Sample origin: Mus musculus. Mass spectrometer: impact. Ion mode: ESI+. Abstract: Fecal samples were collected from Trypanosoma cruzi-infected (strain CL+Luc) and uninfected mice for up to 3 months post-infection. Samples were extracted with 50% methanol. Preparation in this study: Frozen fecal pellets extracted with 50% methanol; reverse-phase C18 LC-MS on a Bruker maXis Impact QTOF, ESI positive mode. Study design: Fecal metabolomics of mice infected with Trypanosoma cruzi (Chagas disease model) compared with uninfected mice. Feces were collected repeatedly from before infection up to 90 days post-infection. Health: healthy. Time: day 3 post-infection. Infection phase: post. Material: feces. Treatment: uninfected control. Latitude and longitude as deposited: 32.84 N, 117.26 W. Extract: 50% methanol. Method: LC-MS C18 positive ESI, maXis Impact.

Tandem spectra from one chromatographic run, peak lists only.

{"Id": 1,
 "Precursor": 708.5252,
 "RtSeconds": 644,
 "peaks": [[117.0946, 100], [157.1249, 57], [175.1359, 91], [388.2426, 54], [389.2502, 76], [405.2464, 56], [409.2665, 59], [417.2648, 65], [438.2865, 65], [446.2864, 72], [447.2920, 100], [463.2877, 59], [475.3058, 75], [504.3264, 68], [505.3322, 90], [533.3458, 56], [563.3759, 79], [579.3709, 51], [621.4182, 74], [637.4112, 54], [679.4578, 89], [695.4536, 71]]}

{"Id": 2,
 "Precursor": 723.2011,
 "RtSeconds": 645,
 "peaks": [[117.0944, 100], [175.1356, 75], [389.2514, 79], [409.2670, 66], [410.2584, 59], [438.2869, 67], [439.2784, 66], [447.2932, 98], [449.2713, 54], [468.2997, 90], [497.3217, 75], [505.3316, 79], [526.3412, 67], [563.3745, 84], [621.4178, 71], [679.4573, 92], [681.4368, 57], [697.1401, 81], [697.4725, 62], [720.8106, 53], [721.1467, 66], [721.4842, 63]]}

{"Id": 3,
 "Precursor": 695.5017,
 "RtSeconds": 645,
 "peaks": [[115.0792, 44], [117.0944, 100], [175.1355, 75], [389.2506, 66], [395.2522, 44], [409.2670, 43], [419.2606, 67], [424.2716, 61], [438.2898, 49], [447.2933, 91], [453.2937, 70], [477.3033, 68], [482.3149, 56], [496.3282, 43], [505.3353, 85], [535.3444, 63], [563.3754, 69], [593.3836, 48], [621.4167, 77], [651.4278, 58], [679.4567, 79], [692.4677, 59]]}

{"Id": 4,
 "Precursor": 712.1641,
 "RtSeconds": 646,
 "peaks": [[117.0943, 72], [157.1245, 50], [175.1349, 57], [380.2450, 53], [388.2428, 60], [389.2510, 76], [405.2454, 60], [409.2675, 67], [417.2631, 81], [438.2874, 77], [446.2862, 90], [447.2915, 95], [463.2856, 50], [467.3088, 65], [475.3068, 85], [496.3260, 52], [504.3273, 84], [505.3324, 100], [563.3742, 84], [621.4150, 81], [679.4576, 95], [695.4507, 69]]}

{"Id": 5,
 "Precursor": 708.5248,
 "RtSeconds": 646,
 "peaks": [[117.0947, 100], [175.1354, 76], [388.2439, 48], [389.2492, 75], [405.2465, 57], [409.2676, 59], [417.2643, 66], [438.2885, 63], [446.2851, 64], [447.2904, 87], [463.2866, 58], [467.3094, 51], [475.3060, 66], [504.3271, 62], [505.3328, 73], [521.3262, 47], [563.3752, 73], [621.4166, 77], [637.4127, 52], [679.4579, 77], [695.4528, 63], [706.4713, 54]]}

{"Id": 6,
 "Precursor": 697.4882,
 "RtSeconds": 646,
 "peaks": [[117.0945, 92], [175.1356, 62], [380.2476, 58], [389.2502, 77], [395.2523, 81], [409.2661, 75], [419.2617, 80], [424.2716, 91], [438.2885, 90], [447.2929, 92], [453.2931, 92], [467.3097, 68], [477.3022, 61], [482.3138, 83], [505.3347, 83], [511.3353, 74], [535.3464, 58], [563.3750, 69], [593.3851, 63], [621.4172, 81], [651.4272, 83], [679.4583, 100]]}

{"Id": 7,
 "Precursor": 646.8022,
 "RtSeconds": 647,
 "peaks": [[117.0950, 48], [175.1361, 32], [186.1275, 25], [313.2008, 28], [331.2112, 25], [351.2269, 24], [380.2473, 40], [389.2521, 74], [409.2682, 52], [438.2897, 56], [438.7910, 29], [447.2931, 100], [448.2974, 24], [467.3100, 50], [467.8117, 27], [496.3306, 41], [505.3347, 81], [525.3509, 32], [563.3764, 81], [564.3795, 25], [621.4184, 82], [622.4214, 29]]}

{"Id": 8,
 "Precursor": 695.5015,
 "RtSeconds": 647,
 "peaks": [[117.0948, 100], [157.1260, 57], [175.1363, 82], [361.2209, 56], [389.2520, 75], [409.2685, 61], [419.2620, 86], [424.2737, 69], [438.2882, 63], [447.2929, 98], [453.2956, 72], [467.3100, 52], [477.3032, 75], [482.3158, 71], [505.3335, 90], [511.3339, 59], [535.3452, 63], [563.3771, 88], [593.3873, 63], [621.4181, 92], [651.4279, 75], [679.4603, 91]]}

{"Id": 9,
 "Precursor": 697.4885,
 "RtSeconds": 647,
 "peaks": [[117.0944, 82], [175.1365, 54], [361.2211, 56], [380.2475, 62], [389.2519, 87], [395.2531, 75], [409.2689, 74], [419.2625, 75], [424.2739, 87], [438.2889, 86], [447.2940, 100], [453.2947, 88], [467.3110, 69], [477.3037, 64], [482.3154, 92], [496.3312, 57], [505.3350, 89], [511.3369, 68], [563.3771, 82], [621.4175, 89], [651.4272, 72], [679.4588, 94]]}

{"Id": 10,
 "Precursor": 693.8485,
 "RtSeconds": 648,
 "peaks": [[117.0948, 93], [175.1360, 74], [380.2457, 53], [389.2516, 64], [395.2532, 61], [409.2682, 60], [419.2616, 67], [424.2729, 73], [438.2893, 76], [447.2940, 100], [453.2930, 89], [467.3094, 55], [477.3032, 59], [482.3148, 67], [505.3344, 80], [511.3367, 63], [535.3456, 62], [563.3755, 72], [593.3877, 58], [621.4165, 79], [651.4296, 79], [679.4571, 83]]}

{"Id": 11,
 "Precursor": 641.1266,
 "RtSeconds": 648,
 "peaks": [[108.0899, 24], [117.0949, 61], [157.1253, 25], [175.1359, 57], [233.1773, 30], [313.2005, 29], [331.2112, 32], [351.2275, 23], [371.2421, 26], [380.2478, 34], [389.2511, 82], [409.2682, 40], [438.2888, 51], [438.7928, 24], [447.2927, 100], [467.3104, 52], [496.3303, 28], [505.3348, 86], [506.3367, 24], [563.3748, 71], [621.4176, 64], [622.4233, 23]]}

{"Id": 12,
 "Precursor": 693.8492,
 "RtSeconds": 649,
 "peaks": [[117.0951, 90], [175.1367, 73], [389.2524, 82], [395.2553, 68], [409.2696, 66], [419.2633, 69], [424.2744, 66], [438.2906, 62], [447.2961, 100], [453.2959, 81], [467.3131, 59], [477.3058, 63], [482.3166, 73], [496.3329, 53], [505.3357, 86], [511.3389, 61], [535.3472, 52], [563.3788, 67], [593.3903, 54], [621.4221, 85], [651.4302, 70], [679.4630, 88]]}

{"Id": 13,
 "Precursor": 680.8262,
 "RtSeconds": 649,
 "peaks": [[117.0954, 68], [175.1370, 47], [389.2528, 62], [431.2838, 46], [433.2790, 52], [447.2940, 67], [460.3040, 48], [467.3115, 44], [489.3253, 43], [491.3222, 47], [505.3375, 62], [549.3622, 40], [563.3796, 59], [607.4081, 42], [621.4217, 60], [665.4476, 41], [677.4586, 64], [677.7969, 100], [678.1313, 54], [678.4562, 84], [678.6978, 71], [678.9534, 68]]}

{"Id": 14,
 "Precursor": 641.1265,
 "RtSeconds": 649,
 "peaks": [[99.0852, 23], [108.0905, 24], [115.0798, 25], [117.0949, 73], [157.1271, 34], [175.1365, 45], [186.1283, 24], [233.1782, 29], [313.2019, 28], [331.2121, 26], [371.2438, 26], [380.2476, 40], [389.2533, 75], [409.2708, 47], [438.2904, 53], [447.2957, 100], [448.2978, 25], [467.3113, 47], [496.3336, 33], [505.3371, 94], [563.3782, 87], [621.4198, 73]]}

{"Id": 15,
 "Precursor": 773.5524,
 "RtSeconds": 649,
 "peaks": [[99.0846, 42], [115.0797, 49], [117.0954, 100], [157.1265, 46], [175.1368, 76], [233.1794, 49], [389.2523, 41], [409.2705, 39], [421.2437, 32], [447.2954, 57], [483.8076, 37], [505.3368, 39], [541.3505, 43], [563.3821, 42], [599.3905, 33], [621.4205, 44], [679.4604, 53], [737.5046, 45], [769.4991, 34], [769.8466, 39], [770.1868, 44], [770.5181, 37]]}

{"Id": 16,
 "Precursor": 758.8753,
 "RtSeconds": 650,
 "peaks": [[99.0849, 45], [115.0792, 38], [117.0950, 100], [133.0906, 28], [151.0892, 30], [157.1260, 53], [175.1366, 67], [186.1287, 27], [233.1790, 46], [389.2533, 31], [446.2891, 29], [447.2946, 43], [505.3359, 29], [519.3360, 28], [621.4204, 38], [679.4620, 38], [725.4626, 28], [737.4988, 34], [755.1723, 33], [755.5087, 53], [755.8416, 49], [756.1783, 35]]}

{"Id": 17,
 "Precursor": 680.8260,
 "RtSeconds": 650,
 "peaks": [[117.0954, 100], [175.1369, 64], [375.2378, 57], [389.2528, 71], [402.2607, 49], [409.2708, 48], [431.2825, 61], [433.2802, 76], [438.2923, 48], [447.2951, 74], [460.3032, 56], [467.3116, 56], [489.3232, 58], [491.3230, 68], [496.3327, 45], [505.3352, 70], [518.3471, 46], [549.3625, 49], [563.3795, 64], [607.4062, 56], [621.4203, 84], [665.4469, 68]]}

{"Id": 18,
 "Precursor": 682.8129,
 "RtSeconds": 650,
 "peaks": [[117.0951, 65], [380.2487, 62], [389.2534, 80], [402.2613, 70], [409.2700, 87], [431.2811, 91], [433.2792, 76], [438.2905, 71], [447.2943, 100], [460.3056, 75], [467.3117, 67], [489.3224, 66], [491.3199, 65], [505.3361, 83], [518.3454, 58], [549.3612, 57], [563.3770, 73], [607.4034, 64], [621.4203, 73], [665.4471, 59], [679.4613, 90], [680.4670, 61]]}

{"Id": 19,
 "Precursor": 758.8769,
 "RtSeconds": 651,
 "peaks": [[87.0492, 35], [99.0847, 57], [115.0792, 38], [117.0955, 100], [157.1262, 53], [175.1364, 87], [233.1781, 39], [389.2512, 36], [447.2941, 49], [467.3120, 30], [490.3168, 39], [505.3360, 41], [519.3357, 34], [563.3779, 43], [607.4040, 30], [621.4175, 38], [679.4612, 48], [723.4913, 30], [737.5046, 49], [755.1763, 36], [755.5063, 44], [755.8391, 43]]}

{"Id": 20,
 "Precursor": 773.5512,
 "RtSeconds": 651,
 "peaks": [[99.0848, 42], [115.0803, 40], [117.0950, 100], [157.1260, 49], [175.1366, 92], [233.1765, 54], [389.2511, 43], [396.2436, 38], [409.2690, 43], [425.2629, 34], [438.2910, 36], [447.2929, 40], [505.3383, 57], [512.3295, 36], [541.3471, 37], [563.3762, 43], [621.4200, 46], [679.4598, 55], [711.4547, 36], [737.5018, 59], [769.4924, 45], [770.1840, 40]]}

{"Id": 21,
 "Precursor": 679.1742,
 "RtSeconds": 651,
 "peaks": [[117.0953, 87], [175.1369, 70], [373.2419, 55], [375.2368, 64], [389.2534, 89], [402.2632, 76], [409.2697, 63], [431.2828, 93], [433.2791, 98], [438.2890, 78], [447.2958, 100], [460.3039, 71], [467.3125, 76], [489.3232, 69], [491.3220, 81], [505.3354, 95], [518.3436, 54], [549.3603, 68], [563.3774, 87], [607.4044, 74], [621.4209, 81], [665.4450, 76]]}

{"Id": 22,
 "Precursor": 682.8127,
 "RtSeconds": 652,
 "peaks": [[117.0951, 7], [375.2386, 5], [389.2528, 8], [402.2621, 6], [409.2701, 7], [431.2819, 7], [433.2798, 8], [438.2914, 7], [447.2950, 8], [460.3041, 8], [467.3120, 6], [489.3240, 7], [491.3225, 7], [496.3325, 5], [505.3362, 7], [549.3649, 6], [563.3786, 6], [607.4045, 6], [621.4192, 8], [665.4467, 8], [679.4620, 8], [682.8031, 100]]}

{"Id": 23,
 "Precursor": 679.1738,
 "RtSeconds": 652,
 "peaks": [[117.0951, 74], [175.1364, 54], [375.2378, 49], [380.2499, 53], [389.2528, 65], [402.2619, 63], [409.2698, 59], [431.2825, 84], [433.2798, 70], [438.2918, 64], [447.2957, 100], [460.3030, 64], [467.3107, 46], [489.3243, 64], [491.3213, 68], [496.3332, 48], [505.3373, 75], [549.3644, 52], [563.3773, 82], [607.4056, 62], [621.4198, 70], [665.4468, 70]]}

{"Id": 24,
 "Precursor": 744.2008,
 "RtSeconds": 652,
 "peaks": [[99.0850, 62], [115.0799, 38], [117.0956, 100], [157.1256, 58], [175.1365, 90], [186.1279, 37], [233.1781, 44], [438.2909, 40], [439.2830, 50], [446.2898, 38], [447.2950, 56], [497.3230, 44], [505.3380, 43], [563.3800, 38], [621.4189, 46], [679.4651, 47], [681.4402, 37], [737.5049, 57], [739.4831, 46], [740.8387, 56], [741.1719, 68], [741.5052, 43]]}

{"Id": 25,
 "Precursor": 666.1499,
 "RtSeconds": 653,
 "peaks": [[117.0956, 54], [175.1365, 39], [233.1782, 26], [313.1996, 27], [351.2278, 28], [380.2479, 47], [389.2532, 65], [409.2694, 54], [438.2921, 52], [438.7902, 25], [447.2943, 79], [467.3121, 51], [496.3339, 41], [505.3358, 69], [525.3535, 25], [563.3773, 75], [621.4187, 70], [622.4254, 24], [662.7880, 77], [663.1193, 100], [663.4540, 55], [663.7898, 34]]}

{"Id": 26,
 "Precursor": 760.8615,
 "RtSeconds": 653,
 "peaks": [[99.0852, 6], [117.0954, 7], [157.1254, 5], [175.1371, 5], [389.2538, 6], [403.2510, 5], [409.2688, 5], [432.2733, 6], [438.2889, 5], [447.2927, 7], [461.2948, 6], [467.3111, 5], [490.3153, 6], [505.3370, 6], [519.3343, 7], [548.3590, 6], [563.3782, 5], [577.3785, 6], [621.4196, 6], [679.4595, 5], [737.5031, 6], [760.8525, 100]]}

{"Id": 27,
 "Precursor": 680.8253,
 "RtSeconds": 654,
 "peaks": [[117.0955, 95], [157.1262, 51], [175.1364, 61], [373.2412, 48], [375.2375, 49], [389.2527, 80], [402.2620, 58], [409.2704, 63], [431.2813, 69], [433.2788, 85], [438.2909, 81], [447.2949, 100], [460.3032, 72], [467.3129, 60], [489.3240, 65], [491.3205, 70], [505.3359, 100], [549.3639, 73], [563.3789, 81], [607.4042, 73], [621.4196, 80], [665.4445, 76]]}

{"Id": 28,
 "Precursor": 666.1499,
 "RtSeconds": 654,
 "peaks": [[117.0952, 58], [157.1266, 29], [175.1360, 47], [380.2488, 42], [389.2532, 79], [409.2698, 54], [409.7717, 29], [438.2893, 57], [438.7930, 30], [447.2947, 100], [448.2990, 29], [467.3116, 57], [467.8128, 33], [496.3314, 47], [505.3369, 78], [525.3542, 28], [563.3785, 66], [621.4186, 83], [622.4217, 29], [662.7855, 38], [663.1202, 53], [663.4564, 38]]}

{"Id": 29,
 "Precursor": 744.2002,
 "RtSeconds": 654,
 "peaks": [[99.0850, 51], [117.0950, 100], [157.1262, 52], [175.1365, 96], [233.1782, 47], [389.2511, 52], [439.2828, 46], [447.2953, 62], [449.2745, 47], [468.3032, 62], [497.3231, 46], [505.3365, 58], [526.3449, 45], [563.3795, 61], [621.4198, 57], [679.4608, 67], [681.4446, 44], [737.5021, 66], [739.4866, 49], [740.4915, 50], [740.8328, 46], [741.1711, 46]]}

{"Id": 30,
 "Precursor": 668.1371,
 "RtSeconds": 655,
 "peaks": [[117.0956, 10], [175.1364, 6], [186.1279, 5], [233.1779, 4], [313.2007, 5], [351.2273, 5], [380.2492, 10], [389.2529, 13], [409.2693, 12], [409.7715, 4], [438.2903, 14], [438.7928, 6], [447.2950, 17], [467.3121, 11], [467.8147, 6], [496.3326, 9], [505.3372, 12], [525.3529, 6], [563.3775, 12], [621.4198, 12], [622.4225, 4], [668.1273, 100]]}

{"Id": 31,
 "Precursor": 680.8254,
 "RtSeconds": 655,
 "peaks": [[99.0847, 41], [117.0950, 72], [175.1364, 60], [375.2387, 47], [389.2529, 74], [402.2622, 54], [409.2686, 54], [431.2820, 72], [433.2789, 80], [438.2892, 64], [447.2949, 100], [460.3033, 59], [467.3118, 55], [489.3210, 63], [491.3190, 67], [505.3353, 86], [518.3456, 43], [549.3619, 58], [563.3768, 79], [607.4034, 72], [621.4186, 85], [665.4461, 72]]}

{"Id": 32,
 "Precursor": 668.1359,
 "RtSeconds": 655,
 "peaks": [[117.0950, 7], [175.1367, 6], [313.2011, 5], [351.2272, 6], [371.2428, 5], [380.2478, 8], [389.2534, 11], [409.2699, 13], [409.7713, 6], [438.2899, 11], [438.7912, 5], [447.2944, 16], [467.3110, 12], [467.8126, 6], [496.3331, 9], [496.8342, 5], [505.3356, 12], [525.3528, 7], [554.3730, 5], [563.3776, 11], [621.4194, 12], [668.1265, 100]]}

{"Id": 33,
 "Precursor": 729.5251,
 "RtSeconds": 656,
 "peaks": [[99.0851, 51], [117.0952, 100], [175.1367, 76], [233.1780, 50], [388.2465, 48], [389.2507, 52], [405.2488, 47], [409.2679, 46], [417.2663, 52], [446.2857, 51], [447.2940, 74], [463.2889, 51], [475.3089, 55], [504.3283, 49], [505.3341, 65], [563.3789, 62], [621.4202, 60], [637.4138, 47], [679.4635, 55], [695.4560, 63], [726.1603, 51], [726.4926, 62]]}

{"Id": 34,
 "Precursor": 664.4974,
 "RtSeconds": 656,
 "peaks": [[117.0954, 54], [175.1369, 48], [186.1276, 29], [233.1782, 28], [313.2005, 31], [331.2112, 27], [351.2271, 33], [371.2423, 29], [380.2476, 50], [389.2532, 85], [409.2696, 64], [409.7707, 27], [438.2908, 70], [438.7906, 32], [447.2954, 100], [467.3104, 71], [467.8120, 29], [496.3325, 50], [505.3363, 87], [525.3539, 42], [563.3774, 75], [621.4198, 87]]}

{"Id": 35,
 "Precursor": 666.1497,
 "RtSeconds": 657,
 "peaks": [[117.0953, 54], [175.1365, 40], [186.1275, 27], [233.1772, 26], [380.2484, 42], [389.2521, 71], [409.2690, 52], [438.2903, 63], [438.7929, 31], [447.2939, 100], [448.2975, 27], [467.3113, 52], [467.8144, 27], [496.3316, 47], [505.3359, 80], [506.3391, 25], [525.3530, 35], [554.3735, 25], [563.3776, 79], [564.3818, 28], [621.4193, 81], [622.4236, 28]]}

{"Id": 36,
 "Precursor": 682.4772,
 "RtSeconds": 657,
 "peaks": [[117.0955, 4], [375.2376, 3], [380.2473, 3], [389.2527, 4], [402.2616, 3], [409.2690, 4], [431.2823, 4], [433.2784, 4], [438.2909, 4], [447.2943, 5], [460.3041, 5], [467.3117, 3], [489.3224, 4], [491.3216, 4], [505.3368, 4], [549.3617, 3], [563.3777, 4], [607.4035, 3], [621.4182, 4], [665.4450, 4], [679.4598, 5], [682.4673, 100]]}

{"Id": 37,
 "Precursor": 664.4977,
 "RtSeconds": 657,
 "peaks": [[117.0951, 49], [175.1359, 40], [313.2010, 32], [331.2115, 30], [371.2434, 28], [380.2486, 46], [389.2532, 75], [409.2700, 66], [409.7713, 26], [438.2901, 76], [438.7924, 29], [447.2949, 100], [467.3114, 70], [467.8134, 30], [496.3328, 51], [496.8334, 26], [505.3369, 78], [525.3522, 35], [554.3745, 27], [563.3771, 76], [621.4191, 80], [622.4218, 27]]}

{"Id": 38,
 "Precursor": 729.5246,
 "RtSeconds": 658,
 "peaks": [[117.0951, 100], [157.1254, 47], [175.1361, 57], [233.1772, 41], [389.2527, 45], [405.2485, 39], [409.2698, 37], [417.2686, 49], [438.2886, 40], [446.2879, 48], [447.2937, 60], [463.2878, 38], [467.3120, 41], [475.3071, 44], [504.3286, 47], [505.3362, 58], [521.3319, 36], [533.3517, 42], [563.3776, 49], [621.4214, 56], [679.4610, 62], [695.4569, 50]]}

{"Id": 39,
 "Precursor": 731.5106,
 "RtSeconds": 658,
 "peaks": [[117.0956, 7], [175.1371, 5], [388.2480, 5], [389.2511, 7], [405.2477, 5], [409.2696, 5], [417.2681, 7], [438.2888, 6], [446.2894, 6], [447.2953, 8], [467.3091, 5], [475.3103, 6], [504.3278, 6], [505.3347, 6], [533.3496, 6], [562.3710, 4], [563.3762, 6], [621.4185, 6], [637.4164, 4], [679.4608, 6], [695.4563, 4], [731.5010, 100]]}

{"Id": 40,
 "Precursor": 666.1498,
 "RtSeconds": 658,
 "peaks": [[117.0952, 52], [175.1362, 37], [313.2009, 24], [331.2122, 25], [351.2270, 23], [371.2435, 24], [380.2478, 41], [389.2521, 70], [409.2693, 57], [438.2889, 63], [438.7914, 29], [447.2941, 100], [467.3105, 57], [467.8116, 30], [496.3316, 47], [496.8332, 27], [505.3349, 81], [506.3388, 23], [525.3527, 35], [563.3774, 74], [621.4185, 81], [622.4227, 25]]}

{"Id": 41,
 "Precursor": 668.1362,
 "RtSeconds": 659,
 "peaks": [[117.0949, 52], [175.1362, 37], [186.1274, 28], [313.1999, 31], [351.2273, 32], [371.2421, 31], [380.2480, 57], [389.2523, 78], [409.2689, 78], [409.7704, 34], [438.2886, 83], [438.7913, 41], [447.2938, 100], [467.3113, 74], [467.8132, 40], [496.3311, 63], [496.8336, 33], [505.3359, 83], [525.3513, 44], [563.3759, 77], [621.4190, 89], [622.4230, 31]]}

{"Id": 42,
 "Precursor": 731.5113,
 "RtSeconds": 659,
 "peaks": [[117.0951, 87], [157.1262, 61], [175.1363, 70], [388.2451, 75], [389.2498, 86], [405.2461, 64], [409.2686, 78], [417.2656, 89], [438.2898, 93], [446.2881, 93], [447.2943, 97], [467.3099, 75], [475.3083, 100], [496.3295, 72], [504.3274, 99], [505.3333, 94], [533.3485, 70], [562.3699, 76], [563.3763, 87], [621.4192, 88], [679.4600, 83], [695.4553, 69]]}

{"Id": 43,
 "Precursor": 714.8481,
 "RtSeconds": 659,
 "peaks": [[117.0950, 100], [175.1366, 90], [233.1770, 54], [389.2515, 60], [409.2679, 61], [419.2617, 65], [424.2751, 55], [438.2898, 65], [447.2936, 81], [453.2935, 75], [467.3114, 52], [477.3033, 72], [482.3141, 59], [505.3353, 54], [563.3766, 71], [593.3870, 53], [621.4193, 66], [651.4304, 68], [667.7905, 67], [679.4604, 62], [709.4705, 74], [711.8179, 61]]}

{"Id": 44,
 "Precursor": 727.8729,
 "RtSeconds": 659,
 "peaks": [[117.0952, 99], [175.1364, 92], [388.2437, 54], [389.2530, 63], [405.2474, 57], [409.2686, 73], [417.2661, 67], [438.2902, 65], [446.2871, 81], [447.2945, 100], [463.2900, 49], [467.3120, 61], [475.3082, 74], [504.3297, 78], [505.3337, 93], [533.3469, 49], [562.3702, 53], [563.3777, 62], [621.4189, 62], [637.4129, 56], [679.4604, 69], [695.4542, 61]]}

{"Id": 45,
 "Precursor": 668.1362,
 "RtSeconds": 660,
 "peaks": [[117.0950, 50], [175.1360, 32], [186.1270, 30], [313.2003, 30], [351.2263, 31], [371.2414, 29], [380.2482, 59], [389.2521, 72], [409.2686, 73], [409.7703, 33], [438.2889, 78], [438.7912, 39], [447.2935, 100], [467.3100, 74], [467.8120, 40], [496.3302, 60], [505.3356, 82], [525.3520, 44], [554.3724, 34], [563.3768, 73], [621.4190, 85], [622.4211, 32]]}

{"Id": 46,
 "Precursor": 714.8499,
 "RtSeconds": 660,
 "peaks": [[117.0949, 100], [157.1255, 57], [175.1354, 74], [389.2518, 71], [395.2532, 54], [419.2622, 83], [424.2734, 64], [438.2889, 64], [447.2950, 85], [453.2942, 83], [467.3108, 53], [477.3049, 56], [482.3182, 61], [505.3356, 64], [535.3456, 65], [540.3588, 51], [563.3766, 74], [593.3891, 57], [621.4190, 78], [651.4286, 65], [679.4609, 74], [709.4703, 68]]}

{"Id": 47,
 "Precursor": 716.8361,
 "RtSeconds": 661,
 "peaks": [[117.0947, 65], [175.1359, 57], [366.2312, 52], [389.2515, 61], [395.2528, 68], [409.2686, 69], [419.2634, 57], [424.2735, 79], [438.2902, 68], [447.2925, 81], [453.2945, 100], [467.3102, 80], [477.3035, 53], [482.3164, 80], [505.3348, 55], [511.3376, 67], [540.3568, 53], [563.3750, 51], [621.4197, 59], [651.4291, 49], [679.4613, 74], [709.4726, 66]]}

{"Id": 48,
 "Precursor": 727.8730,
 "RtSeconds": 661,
 "peaks": [[117.0945, 100], [157.1260, 60], [175.1360, 90], [388.2448, 64], [389.2515, 64], [405.2465, 53], [409.2687, 66], [417.2670, 80], [438.2908, 72], [446.2855, 73], [447.2937, 93], [463.2895, 60], [467.3094, 56], [475.3065, 69], [504.3281, 64], [505.3344, 79], [533.3488, 54], [563.3760, 58], [621.4166, 69], [637.4120, 52], [679.4615, 83], [695.4550, 66]]}

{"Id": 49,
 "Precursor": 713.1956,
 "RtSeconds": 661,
 "peaks": [[117.0948, 92], [175.1363, 71], [389.2516, 62], [395.2526, 59], [409.2676, 59], [419.2627, 67], [424.2739, 87], [438.2897, 72], [447.2936, 84], [453.2947, 100], [467.3106, 57], [477.3045, 56], [482.3158, 77], [496.3307, 51], [505.3358, 71], [511.3372, 59], [540.3572, 63], [563.3791, 74], [621.4179, 66], [651.4289, 55], [679.4582, 71], [709.4727, 71]]}

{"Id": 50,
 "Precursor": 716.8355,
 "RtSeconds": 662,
 "peaks": [[117.0950, 7], [175.1374, 5], [389.2529, 6], [395.2550, 6], [409.2697, 7], [419.2635, 6], [424.2750, 7], [438.2905, 6], [447.2943, 7], [453.2971, 7], [467.3125, 6], [482.3158, 8], [496.3318, 5], [505.3372, 6], [511.3384, 6], [540.3582, 5], [563.3782, 6], [621.4193, 6], [651.4286, 5], [679.4627, 6], [709.4742, 5], [716.8263, 100]]}

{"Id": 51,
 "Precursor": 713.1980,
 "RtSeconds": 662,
 "peaks": [[117.0953, 100], [175.1365, 88], [389.2532, 73], [395.2533, 79], [409.2707, 79], [419.2637, 75], [424.2744, 81], [438.2908, 75], [447.2943, 94], [453.2968, 94], [467.3123, 65], [477.3056, 64], [482.3182, 84], [496.3332, 60], [505.3376, 81], [511.3390, 69], [563.3775, 85], [593.3898, 59], [621.4197, 80], [651.4310, 64], [679.4617, 82], [709.4719, 80]]}

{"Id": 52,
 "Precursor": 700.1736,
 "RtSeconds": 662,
 "peaks": [[117.0955, 62], [175.1367, 49], [389.2555, 31], [402.2623, 29], [409.2661, 32], [433.2814, 35], [438.2890, 28], [447.2939, 52], [491.3224, 37], [505.3376, 38], [518.3448, 30], [549.3693, 28], [563.3748, 37], [607.4034, 34], [621.4186, 33], [679.4613, 44], [682.1317, 31], [682.4652, 40], [696.8104, 71], [697.1443, 100], [697.4778, 68], [697.8141, 35]]}

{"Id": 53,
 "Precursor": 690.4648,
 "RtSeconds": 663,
 "peaks": [[117.0964, 4], [505.3375, 4], [667.4595, 100], [667.7929, 85], [668.1270, 63], [668.4604, 31], [668.7959, 9], [669.1326, 3], [671.1981, 5], [671.4579, 4], [671.6956, 4], [686.8077, 20], [687.1403, 35], [687.4741, 29], [687.8087, 11], [687.9764, 4], [688.1437, 5], [688.2247, 3], [688.4775, 4]]}

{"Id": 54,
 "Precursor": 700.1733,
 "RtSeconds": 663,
 "peaks": [[117.0955, 91], [175.1368, 61], [375.2382, 55], [389.2544, 56], [402.2639, 55], [431.2811, 67], [433.2786, 52], [438.2928, 51], [447.2955, 80], [460.3042, 69], [467.3102, 58], [489.3237, 47], [491.3186, 54], [505.3364, 64], [563.3795, 73], [607.4034, 48], [621.4203, 69], [665.4455, 56], [679.4615, 79], [696.8101, 59], [697.1425, 100], [697.4769, 51]]}

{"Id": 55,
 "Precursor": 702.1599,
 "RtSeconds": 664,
 "peaks": [[117.0950, 7], [175.1364, 8], [373.2393, 6], [380.2488, 6], [402.2631, 8], [409.2700, 8], [431.2830, 12], [433.2811, 7], [438.2910, 9], [447.2949, 10], [460.3051, 8], [467.3084, 8], [489.3218, 8], [505.3374, 8], [518.3483, 7], [563.3788, 7], [621.4219, 8], [665.4469, 7], [679.4606, 8], [682.1337, 6], [682.4642, 7], [702.1506, 100]]}

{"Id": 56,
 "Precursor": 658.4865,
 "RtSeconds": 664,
 "peaks": [[99.0852, 29], [108.0899, 33], [115.0795, 29], [117.0952, 77], [157.1251, 34], [175.1369, 56], [186.1292, 31], [233.1764, 26], [371.2408, 27], [380.2463, 37], [389.2513, 92], [409.2719, 70], [438.2885, 58], [438.7906, 34], [447.2941, 100], [467.3119, 69], [467.8117, 35], [496.3326, 43], [505.3345, 76], [525.3535, 37], [563.3755, 65], [621.4195, 56]]}

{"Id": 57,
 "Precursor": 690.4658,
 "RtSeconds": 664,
 "peaks": [[117.0949, 4], [175.1360, 4], [389.2521, 5], [431.2834, 4], [447.2936, 3], [467.3148, 4], [667.4604, 86], [667.7941, 100], [668.1260, 71], [668.4642, 32], [668.7936, 12], [669.1282, 4], [670.9484, 5], [671.2056, 7], [686.8065, 50], [687.1393, 87], [687.4747, 80], [687.8057, 29], [687.9742, 4], [688.1450, 13], [688.4791, 8], [688.7202, 3]]}

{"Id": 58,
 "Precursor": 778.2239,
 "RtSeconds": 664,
 "peaks": [[87.0500, 35], [99.0851, 60], [115.0796, 47], [117.0951, 99], [133.0908, 40], [151.0889, 35], [157.1259, 59], [175.1371, 100], [186.1288, 37], [233.1790, 54], [438.2868, 41], [446.2907, 35], [447.2918, 36], [461.2928, 41], [475.3038, 36], [505.3389, 41], [519.3347, 45], [725.4708, 34], [737.5022, 51], [774.5279, 35], [774.8565, 64], [775.1896, 49]]}

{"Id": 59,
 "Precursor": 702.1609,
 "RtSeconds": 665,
 "peaks": [[117.0951, 95], [175.1368, 60], [380.2471, 53], [389.2523, 55], [402.2618, 73], [409.2686, 81], [431.2825, 100], [433.2794, 77], [438.2896, 74], [447.2949, 87], [460.3037, 76], [467.3095, 75], [489.3257, 68], [491.3198, 54], [505.3350, 84], [518.3438, 50], [547.3646, 49], [563.3779, 61], [607.4040, 55], [621.4203, 72], [665.4442, 79], [679.4610, 82]]}

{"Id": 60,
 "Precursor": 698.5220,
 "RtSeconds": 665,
 "peaks": [[117.0948, 87], [175.1357, 87], [375.2376, 66], [389.2521, 68], [402.2596, 74], [409.2687, 90], [431.2801, 100], [433.2777, 74], [438.2899, 79], [447.2932, 86], [460.3022, 83], [467.3109, 77], [489.3246, 87], [491.3211, 66], [505.3352, 77], [518.3444, 57], [549.3591, 69], [563.3764, 68], [607.4034, 57], [621.4188, 75], [665.4458, 73], [679.4602, 87]]}
